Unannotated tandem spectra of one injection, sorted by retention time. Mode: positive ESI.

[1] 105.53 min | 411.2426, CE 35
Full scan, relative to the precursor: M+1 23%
          mz    abundance
-------------------------
     370.108          100
     312.181           25
     320.870           14
     352.106            8
     310.202            8
     353.164            7
     388.005            7
     349.870            6

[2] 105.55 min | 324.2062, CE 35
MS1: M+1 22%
          mz    abundance
-------------------------
     268.135          100

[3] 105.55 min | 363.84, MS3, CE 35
          mz    abundance
-------------------------
     318.816          100
     319.826           87
     273.838            6

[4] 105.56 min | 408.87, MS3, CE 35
          mz    abundance
-------------------------
     318.819          100

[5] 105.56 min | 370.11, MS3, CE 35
          mz    abundance
-------------------------
     312.132          100
     310.286           23
     354.973           15
     337.728            6
     268.159            5

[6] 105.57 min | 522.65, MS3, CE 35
          mz    abundance
-------------------------
     478.796          100
     496.416           14

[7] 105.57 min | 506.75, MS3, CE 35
          mz    abundance
-------------------------
     462.769          100
     400.813           20
     480.613           15
     463.867           11
     496.571            4

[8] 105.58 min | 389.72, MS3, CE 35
          mz    abundance
-------------------------
     345.853          100
     283.845           71
     301.729           23
     363.773           12
     361.822            6
     284.831            4

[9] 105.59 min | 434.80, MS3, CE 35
          mz    abundance
-------------------------
     362.837          100
     389.728           75
     390.828           73
     328.826           24
     406.907           20
     346.862           17
     344.890           16
     388.613           11
     380.824            8
     408.716            7
     412.524            6
     363.832            4

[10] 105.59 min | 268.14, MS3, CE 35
          mz    abundance
-------------------------
     212.062          100
     252.153           10

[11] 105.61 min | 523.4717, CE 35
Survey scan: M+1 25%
          mz    abundance
-------------------------
     478.722          100
     508.926           42
     496.359           31
     485.739           21
     465.032           19
     487.922           18
     512.391           16
     497.426           14
     482.937           14
     506.993           14
     477.696           11
     516.396           11
     465.853           10
     425.102           10
     462.982           10
     500.705           10
     210.970            9
     501.448            9
     505.758            8
     433.102            8
     514.676            7
     493.051            7
     238.905            7
     451.878            6
     503.308            6
     500.063            6
     502.397            4
     416.900            4

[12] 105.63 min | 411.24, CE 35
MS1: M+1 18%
          mz    abundance
-------------------------
     370.085          100
     320.875           21
     312.050           20
     349.913            9
     352.075            8
     353.117            5
     310.238            4
     394.264            4
     393.115            4

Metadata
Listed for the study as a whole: food metagenome, blank sample
Instrument: LTQ-FT (Thermo Fisher Scientific)
This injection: organism: food metagenome; food: Cheeses (processed)
Title: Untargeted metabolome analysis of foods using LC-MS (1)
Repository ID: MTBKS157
